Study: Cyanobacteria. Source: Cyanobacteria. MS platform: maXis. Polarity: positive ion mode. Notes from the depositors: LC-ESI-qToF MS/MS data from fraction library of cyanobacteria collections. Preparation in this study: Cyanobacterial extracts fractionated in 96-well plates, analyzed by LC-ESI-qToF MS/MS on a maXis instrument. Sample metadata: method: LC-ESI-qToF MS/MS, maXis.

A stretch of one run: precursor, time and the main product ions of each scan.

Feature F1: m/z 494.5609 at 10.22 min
|| Ion m/z || RelativeIntensity ||
|| 190.134 || 2 ||
|| 226.883 || 2 ||
|| 226.951 || 11 ||
|| 253.177 || 2 ||
|| 288.922 || 2 ||
|| 295.736 || 2 ||
|| 305.230 || 2 ||
|| 322.161 || 2 ||
|| 350.884 || 2 ||
|| 362.925 || 3 ||
|| 391.284 || 2 ||
|| 413.207 || 2 ||
|| 427.296 || 3 ||
|| 427.726 || 2 ||
|| 430.916 || 3 ||
|| 446.100 || 2 ||
|| 446.234 || 2 ||
|| 455.310 || 3 ||
|| 489.805 || 2 ||
|| 492.495 || 2 ||
|| 492.549 || 5 ||
|| 494.567 || 100 ||

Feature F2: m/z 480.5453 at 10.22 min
|| Ion m/z || RelativeIntensity ||
|| 263.134 || 5 ||
|| 277.175 || 4 ||
|| 311.222 || 4 ||
|| 365.352 || 6 ||
|| 396.280 || 5 ||
|| 399.456 || 4 ||
|| 447.416 || 4 ||
|| 465.503 || 5 ||
|| 478.487 || 5 ||
|| 480.550 || 100 ||

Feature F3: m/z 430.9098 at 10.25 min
|| Ion m/z || RelativeIntensity ||
|| 158.963 || 9 ||
|| 159.973 || 5 ||
|| 226.952 || 100 ||
|| 227.952 || 4 ||
|| 231.080 || 4 ||
|| 265.063 || 4 ||
|| 294.945 || 5 ||
|| 295.868 || 4 ||
|| 295.947 || 4 ||
|| 297.280 || 4 ||
|| 320.863 || 6 ||
|| 330.754 || 4 ||
|| 351.684 || 6 ||
|| 362.920 || 11 ||
|| 375.393 || 4 ||
|| 409.186 || 4 ||
|| 427.299 || 7 ||
|| 428.218 || 4 ||
|| 428.732 || 10 ||
|| 429.158 || 4 ||
|| 429.244 || 4 ||
|| 429.313 || 6 ||

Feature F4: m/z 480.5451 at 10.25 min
|| Ion m/z || RelativeIntensity ||
|| 158.010 || 5 ||
|| 226.948 || 6 ||
|| 239.123 || 5 ||
|| 239.151 || 5 ||
|| 253.879 || 5 ||
|| 256.294 || 8 ||
|| 256.322 || 7 ||
|| 268.297 || 5 ||
|| 270.317 || 5 ||
|| 274.151 || 5 ||
|| 341.800 || 5 ||
|| 344.137 || 4 ||
|| 359.388 || 4 ||
|| 374.075 || 5 ||
|| 411.310 || 4 ||
|| 413.264 || 7 ||
|| 414.270 || 3 ||
|| 438.118 || 5 ||
|| 442.306 || 4 ||
|| 444.070 || 4 ||
|| 458.528 || 4 ||
|| 480.549 || 100 ||

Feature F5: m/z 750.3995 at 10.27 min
|| Ion m/z || RelativeIntensity ||
|| 158.966 || 1 ||
|| 226.950 || 2 ||
|| 263.124 || 1 ||
|| 693.349 || 2 ||
|| 709.379 || 100 ||
|| 710.383 || 38 ||
|| 711.380 || 43 ||
|| 712.383 || 24 ||
|| 713.385 || 3 ||
|| 747.548 || 1 ||
|| 750.401 || 3 ||

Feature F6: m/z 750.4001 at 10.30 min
|| Ion m/z || RelativeIntensity ||
|| 199.092 || 1 ||
|| 226.955 || 4 ||
|| 494.570 || 1 ||
|| 611.414 || 1 ||
|| 655.307 || 1 ||
|| 693.349 || 5 ||
|| 695.339 || 1 ||
|| 709.379 || 100 ||
|| 710.382 || 49 ||
|| 711.379 || 51 ||
|| 712.383 || 25 ||
|| 713.385 || 3 ||
|| 747.131 || 1 ||
|| 748.448 || 1 ||
|| 750.408 || 4 ||

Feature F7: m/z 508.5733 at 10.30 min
|| Ion m/z || RelativeIntensity ||
|| 154.990 || 7 ||
|| 226.951 || 8 ||
|| 237.222 || 9 ||
|| 256.263 || 7 ||
|| 257.310 || 11 ||
|| 275.933 || 7 ||
|| 306.900 || 7 ||
|| 314.250 || 7 ||
|| 371.160 || 7 ||
|| 372.153 || 6 ||
|| 430.916 || 7 ||
|| 435.232 || 8 ||
|| 439.139 || 13 ||
|| 450.256 || 9 ||
|| 462.950 || 7 ||
|| 467.349 || 6 ||
|| 505.154 || 7 ||
|| 505.332 || 8 ||
|| 505.386 || 7 ||
|| 506.546 || 9 ||
|| 506.558 || 9 ||
|| 508.580 || 100 ||

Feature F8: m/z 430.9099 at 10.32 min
|| Ion m/z || RelativeIntensity ||
|| 155.986 || 4 ||
|| 158.961 || 10 ||
|| 175.981 || 4 ||
|| 184.890 || 4 ||
|| 226.953 || 100 ||
|| 227.954 || 5 ||
|| 228.956 || 7 ||
|| 246.138 || 5 ||
|| 252.870 || 5 ||
|| 295.013 || 4 ||
|| 311.301 || 4 ||
|| 361.334 || 4 ||
|| 362.920 || 6 ||
|| 365.066 || 4 ||
|| 371.154 || 5 ||
|| 395.059 || 7 ||
|| 428.251 || 4 ||
|| 428.282 || 12 ||
|| 428.742 || 4 ||
|| 429.224 || 6 ||
|| 429.310 || 8 ||
|| 429.362 || 6 ||

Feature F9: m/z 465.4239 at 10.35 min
|| Ion m/z || RelativeIntensity ||
|| 116.071 || 1 ||
|| 137.131 || 1 ||
|| 158.964 || 3 ||
|| 159.991 || 1 ||
|| 182.186 || 1 ||
|| 199.989 || 1 ||
|| 208.120 || 1 ||
|| 215.269 || 1 ||
|| 221.083 || 1 ||
|| 226.951 || 3 ||
|| 242.286 || 1 ||
|| 289.170 || 1 ||
|| 322.872 || 1 ||
|| 371.920 || 1 ||
|| 387.070 || 1 ||
|| 407.229 || 1 ||
|| 422.731 || 1 ||
|| 442.835 || 1 ||
|| 449.417 || 1 ||
|| 463.234 || 1 ||
|| 463.294 || 1 ||
|| 465.430 || 100 ||

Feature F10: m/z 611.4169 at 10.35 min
|| Ion m/z || RelativeIntensity ||
|| 184.893 || 66 ||
|| 200.945 || 89 ||
|| 202.177 || 73 ||
|| 203.066 || 77 ||
|| 226.949 || 65 ||
|| 231.203 || 71 ||
|| 267.871 || 74 ||
|| 284.297 || 65 ||
|| 303.077 || 79 ||
|| 428.903 || 74 ||
|| 456.852 || 77 ||
|| 472.822 || 73 ||
|| 472.914 || 100 ||
|| 495.265 || 89 ||
|| 560.733 || 77 ||
|| 564.907 || 79 ||
|| 575.122 || 76 ||
|| 576.393 || 74 ||
|| 577.392 || 74 ||
|| 608.761 || 90 ||
|| 609.440 || 66 ||
|| 609.773 || 92 ||

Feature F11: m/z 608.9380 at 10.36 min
|| Ion m/z || RelativeIntensity ||
|| 200.952 || 23 ||
|| 226.952 || 100 ||
|| 236.139 || 25 ||
|| 278.180 || 22 ||
|| 320.869 || 47 ||
|| 346.789 || 24 ||
|| 361.315 || 33 ||
|| 363.938 || 30 ||
|| 404.931 || 27 ||
|| 437.111 || 27 ||
|| 467.450 || 25 ||
|| 512.288 || 23 ||
|| 514.804 || 23 ||
|| 566.791 || 22 ||
|| 569.870 || 26 ||
|| 605.428 || 38 ||
|| 606.367 || 23 ||
|| 606.408 || 43 ||
|| 606.642 || 23 ||
|| 606.872 || 26 ||
|| 607.378 || 22 ||
|| 608.943 || 22 ||

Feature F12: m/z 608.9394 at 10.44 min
|| Ion m/z || RelativeIntensity ||
|| 122.984 || 54 ||
|| 200.955 || 84 ||
|| 226.949 || 100 ||
|| 242.923 || 58 ||
|| 272.121 || 53 ||
|| 336.922 || 54 ||
|| 389.242 || 72 ||
|| 413.035 || 51 ||
|| 472.786 || 72 ||
|| 472.894 || 53 ||
|| 508.545 || 98 ||
|| 509.313 || 62 ||
|| 538.995 || 56 ||
|| 541.886 || 48 ||
|| 560.548 || 49 ||
|| 575.355 || 49 ||
|| 576.372 || 52 ||
|| 576.453 || 51 ||
|| 600.926 || 70 ||
|| 606.379 || 57 ||
|| 606.439 || 60 ||
|| 606.895 || 51 ||

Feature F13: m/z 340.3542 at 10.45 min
|| Ion m/z || RelativeIntensity ||
|| 182.006 || 8 ||
|| 204.991 || 9 ||
|| 260.078 || 10 ||
|| 330.320 || 7 ||
|| 338.341 || 18 ||
|| 340.358 || 100 ||

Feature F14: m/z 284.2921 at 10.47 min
|| Ion m/z || RelativeIntensity ||
|| 118.860 || 2 ||
|| 146.089 || 2 ||
|| 148.988 || 2 ||
|| 183.797 || 3 ||
|| 192.883 || 2 ||
|| 202.078 || 2 ||
|| 205.037 || 2 ||
|| 210.218 || 2 ||
|| 218.923 || 3 ||
|| 220.859 || 2 ||
|| 226.062 || 3 ||
|| 241.219 || 2 ||
|| 242.137 || 3 ||
|| 243.889 || 2 ||
|| 245.014 || 3 ||
|| 263.896 || 2 ||
|| 266.291 || 4 ||
|| 268.299 || 3 ||
|| 282.098 || 2 ||
|| 282.280 || 3 ||
|| 284.296 || 100 ||

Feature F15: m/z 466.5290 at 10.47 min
|| Ion m/z || RelativeIntensity ||
|| 90.980 || 7 ||
|| 123.971 || 5 ||
|| 128.955 || 6 ||
|| 182.157 || 6 ||
|| 226.959 || 5 ||
|| 242.288 || 5 ||
|| 264.925 || 5 ||
|| 268.298 || 4 ||
|| 270.238 || 6 ||
|| 416.807 || 6 ||
|| 430.910 || 5 ||
|| 451.501 || 5 ||
|| 464.414 || 6 ||
|| 466.536 || 100 ||

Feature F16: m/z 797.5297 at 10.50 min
|| Ion m/z || RelativeIntensity ||
|| 199.063 || 8 ||
|| 215.055 || 9 ||
|| 226.953 || 14 ||
|| 242.920 || 5 ||
|| 315.106 || 10 ||
|| 341.110 || 4 ||
|| 377.271 || 4 ||
|| 387.128 || 10 ||
|| 388.846 || 5 ||
|| 399.203 || 15 ||
|| 430.912 || 5 ||
|| 441.292 || 5 ||
|| 443.181 || 6 ||
|| 462.349 || 5 ||
|| 511.320 || 6 ||
|| 512.327 || 5 ||
|| 583.340 || 14 ||
|| 584.353 || 5 ||
|| 593.828 || 4 ||
|| 653.417 || 5 ||
|| 710.446 || 4 ||
|| 797.538 || 100 ||

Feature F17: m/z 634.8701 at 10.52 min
|| Ion m/z || RelativeIntensity ||
|| 158.962 || 30 ||
|| 226.952 || 100 ||
|| 243.124 || 9 ||
|| 277.184 || 7 ||
|| 296.183 || 7 ||
|| 313.179 || 7 ||
|| 337.853 || 8 ||
|| 353.362 || 9 ||
|| 362.927 || 85 ||
|| 363.861 || 7 ||
|| 363.929 || 18 ||
|| 409.001 || 7 ||
|| 430.917 || 97 ||
|| 431.916 || 12 ||
|| 498.898 || 17 ||
|| 526.634 || 8 ||
|| 562.807 || 7 ||
|| 566.891 || 12 ||
|| 602.657 || 8 ||
|| 609.453 || 7 ||
|| 631.448 || 9 ||
|| 632.466 || 17 ||

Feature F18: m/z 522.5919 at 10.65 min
|| Ion m/z || RelativeIntensity ||
|| 134.997 || 2 ||
|| 184.888 || 5 ||
|| 202.899 || 2 ||
|| 224.884 || 2 ||
|| 226.954 || 2 ||
|| 229.205 || 2 ||
|| 252.875 || 2 ||
|| 270.316 || 2 ||
|| 280.861 || 2 ||
|| 282.314 || 3 ||
|| 288.916 || 2 ||
|| 320.863 || 3 ||
|| 320.986 || 2 ||
|| 388.860 || 3 ||
|| 406.927 || 2 ||
|| 442.315 || 2 ||
|| 457.103 || 2 ||
|| 457.373 || 3 ||
|| 476.186 || 2 ||
|| 493.671 || 2 ||
|| 520.581 || 12 ||
|| 522.598 || 100 ||

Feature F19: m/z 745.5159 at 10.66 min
|| Ion m/z || RelativeIntensity ||
|| 123.097 || 5 ||
|| 226.954 || 13 ||
|| 242.924 || 7 ||
|| 285.125 || 6 ||
|| 319.156 || 4 ||
|| 336.830 || 4 ||
|| 336.937 || 4 ||
|| 362.937 || 4 ||
|| 388.846 || 5 ||
|| 414.818 || 4 ||
|| 430.910 || 5 ||
|| 442.871 || 5 ||
|| 457.264 || 5 ||
|| 472.907 || 4 ||
|| 531.394 || 5 ||
|| 540.901 || 4 ||
|| 603.371 || 4 ||
|| 693.336 || 5 ||
|| 709.378 || 100 ||
|| 710.387 || 13 ||
|| 741.535 || 5 ||
|| 745.517 || 12 ||

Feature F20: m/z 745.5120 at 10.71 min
|| Ion m/z || RelativeIntensity ||
|| 158.957 || 5 ||
|| 200.956 || 8 ||
|| 226.885 || 6 ||
|| 226.950 || 13 ||
|| 242.936 || 5 ||
|| 273.137 || 4 ||
|| 377.954 || 6 ||
|| 378.906 || 4 ||
|| 407.155 || 6 ||
|| 472.907 || 5 ||
|| 501.207 || 5 ||
|| 606.341 || 5 ||
|| 608.881 || 4 ||
|| 611.129 || 4 ||
|| 615.391 || 23 ||
|| 616.394 || 10 ||
|| 653.307 || 7 ||
|| 677.465 || 5 ||
|| 693.352 || 8 ||
|| 709.379 || 100 ||
|| 710.378 || 11 ||
|| 727.504 || 5 ||

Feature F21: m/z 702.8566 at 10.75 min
|| Ion m/z || RelativeIntensity ||
|| 158.966 || 31 ||
|| 159.970 || 8 ||
|| 160.961 || 8 ||
|| 226.750 || 9 ||
|| 226.952 || 58 ||
|| 227.281 || 12 ||
|| 228.952 || 9 ||
|| 241.116 || 10 ||
|| 294.934 || 8 ||
|| 362.924 || 10 ||
|| 364.940 || 8 ||
|| 366.897 || 8 ||
|| 383.149 || 8 ||
|| 428.849 || 8 ||
|| 430.911 || 100 ||
|| 499.915 || 9 ||
|| 530.835 || 8 ||
|| 566.894 || 15 ||
|| 568.891 || 10 ||
|| 634.872 || 11 ||
|| 636.521 || 12 ||
|| 638.644 || 9 ||

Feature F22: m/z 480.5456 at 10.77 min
|| Ion m/z || RelativeIntensity ||
|| 158.966 || 4 ||
|| 206.049 || 2 ||
|| 221.183 || 2 ||
|| 222.114 || 2 ||
|| 226.952 || 2 ||
|| 243.938 || 2 ||
|| 277.187 || 2 ||
|| 282.287 || 2 ||
|| 338.204 || 2 ||
|| 342.320 || 2 ||
|| 355.096 || 2 ||
|| 433.808 || 2 ||
|| 435.356 || 2 ||
|| 441.299 || 4 ||
|| 442.302 || 2 ||
|| 443.299 || 2 ||
|| 455.980 || 2 ||
|| 464.467 || 2 ||
|| 476.533 || 3 ||
|| 478.246 || 3 ||
|| 478.526 || 2 ||
|| 480.549 || 100 ||

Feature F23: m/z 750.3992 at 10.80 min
|| Ion m/z || RelativeIntensity ||
|| 158.967 || 3 ||
|| 226.952 || 5 ||
|| 242.931 || 3 ||
|| 294.936 || 3 ||
|| 315.056 || 3 ||
|| 430.910 || 2 ||
|| 566.904 || 2 ||
|| 653.316 || 2 ||
|| 685.446 || 2 ||
|| 693.349 || 3 ||
|| 695.345 || 2 ||
|| 696.338 || 2 ||
|| 709.381 || 100 ||
|| 710.383 || 52 ||
|| 711.380 || 55 ||
|| 712.384 || 21 ||
|| 713.386 || 10 ||
|| 746.845 || 3 ||
|| 747.484 || 2 ||
|| 747.853 || 3 ||
|| 748.510 || 2 ||
|| 750.406 || 2 ||

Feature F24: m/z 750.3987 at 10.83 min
|| Ion m/z || RelativeIntensity ||
|| 200.962 || 3 ||
|| 226.950 || 11 ||
|| 497.331 || 3 ||
|| 509.458 || 3 ||
|| 627.459 || 3 ||
|| 651.418 || 3 ||
|| 653.317 || 5 ||
|| 654.324 || 4 ||
|| 665.112 || 3 ||
|| 693.346 || 3 ||
|| 694.345 || 6 ||
|| 695.343 || 4 ||
|| 696.357 || 3 ||
|| 697.336 || 3 ||
|| 709.380 || 100 ||
|| 709.863 || 3 ||
|| 710.385 || 51 ||
|| 711.377 || 51 ||
|| 712.388 || 21 ||
|| 713.386 || 4 ||
|| 714.377 || 3 ||
|| 747.711 || 3 ||

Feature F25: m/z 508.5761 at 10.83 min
|| Ion m/z || RelativeIntensity ||
|| 135.048 || 9 ||
|| 157.081 || 5 ||
|| 158.964 || 11 ||
|| 167.014 || 5 ||
|| 226.952 || 7 ||
|| 235.131 || 5 ||
|| 256.260 || 5 ||
|| 306.891 || 6 ||
|| 343.131 || 6 ||
|| 371.171 || 9 ||
|| 373.241 || 6 ||
|| 415.782 || 6 ||
|| 478.155 || 6 ||
|| 490.427 || 6 ||
|| 502.399 || 6 ||
|| 505.320 || 6 ||
|| 505.371 || 5 ||
|| 505.430 || 12 ||
|| 505.943 || 7 ||
|| 506.437 || 7 ||
|| 506.564 || 13 ||
|| 508.582 || 100 ||

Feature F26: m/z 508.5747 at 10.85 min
|| Ion m/z || RelativeIntensity ||
|| 146.118 || 6 ||
|| 158.960 || 5 ||
|| 185.885 || 7 ||
|| 228.233 || 6 ||
|| 235.125 || 10 ||
|| 242.918 || 9 ||
|| 256.908 || 6 ||
|| 306.899 || 8 ||
|| 343.139 || 5 ||
|| 357.291 || 5 ||
|| 388.846 || 5 ||
|| 433.263 || 6 ||
|| 434.167 || 5 ||
|| 439.132 || 6 ||
|| 441.292 || 10 ||
|| 442.877 || 7 ||
|| 489.810 || 6 ||
|| 505.303 || 6 ||
|| 506.471 || 6 ||
|| 506.543 || 8 ||
|| 506.556 || 8 ||
|| 508.582 || 100 ||

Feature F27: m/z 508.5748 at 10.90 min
|| Ion m/z || RelativeIntensity ||
|| 146.151 || 20 ||
|| 159.007 || 39 ||
|| 184.928 || 20 ||
|| 227.006 || 72 ||
|| 229.074 || 21 ||
|| 273.240 || 21 ||
|| 304.959 || 21 ||
|| 335.260 || 24 ||
|| 362.996 || 26 ||
|| 371.255 || 50 ||
|| 392.017 || 23 ||
|| 424.227 || 21 ||
|| 424.378 || 22 ||
|| 439.250 || 29 ||
|| 439.373 || 25 ||
|| 440.679 || 27 ||
|| 453.901 || 27 ||
|| 475.377 || 20 ||
|| 506.441 || 20 ||
|| 506.543 || 100 ||
|| 506.652 || 36 ||
|| 506.687 || 58 ||

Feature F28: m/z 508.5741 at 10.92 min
|| Ion m/z || RelativeIntensity ||
|| 115.895 || 28 ||
|| 127.037 || 30 ||
|| 149.144 || 31 ||
|| 160.048 || 27 ||
|| 169.869 || 27 ||
|| 218.981 || 36 ||
|| 227.061 || 100 ||
|| 232.252 || 30 ||
|| 261.290 || 31 ||
|| 271.121 || 27 ||
|| 295.036 || 27 ||
|| 309.043 || 33 ||
|| 318.961 || 28 ||
|| 371.342 || 61 ||
|| 404.372 || 27 ||
|| 439.353 || 32 ||
|| 439.379 || 64 ||
|| 474.479 || 33 ||
|| 487.739 || 27 ||
|| 505.653 || 43 ||
|| 506.664 || 61 ||
|| 506.809 || 95 ||

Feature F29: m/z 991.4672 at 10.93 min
|| Ion m/z || RelativeIntensity ||
|| 134.106 || 48 ||
|| 227.064 || 100 ||
|| 269.109 || 54 ||
|| 270.862 || 47 ||
|| 363.087 || 78 ||
|| 363.101 || 47 ||
|| 363.109 || 92 ||
|| 431.114 || 53 ||
|| 442.084 || 53 ||
|| 448.132 || 51 ||
|| 494.806 || 91 ||
|| 499.141 || 74 ||
|| 499.206 || 55 ||
|| 513.088 || 54 ||
|| 513.341 || 51 ||
|| 540.481 || 49 ||
|| 674.821 || 49 ||
|| 721.228 || 64 ||
|| 761.413 || 51 ||
|| 925.300 || 47 ||
|| 952.251 || 52 ||
|| 981.317 || 57 ||

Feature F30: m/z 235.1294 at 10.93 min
|| Ion m/z || RelativeIntensity ||
|| 121.102 || 55 ||
|| 122.118 || 100 ||
|| 135.118 || 52 ||
|| 151.169 || 68 ||
|| 175.193 || 69 ||
|| 213.004 || 45 ||
|| 215.004 || 53 ||
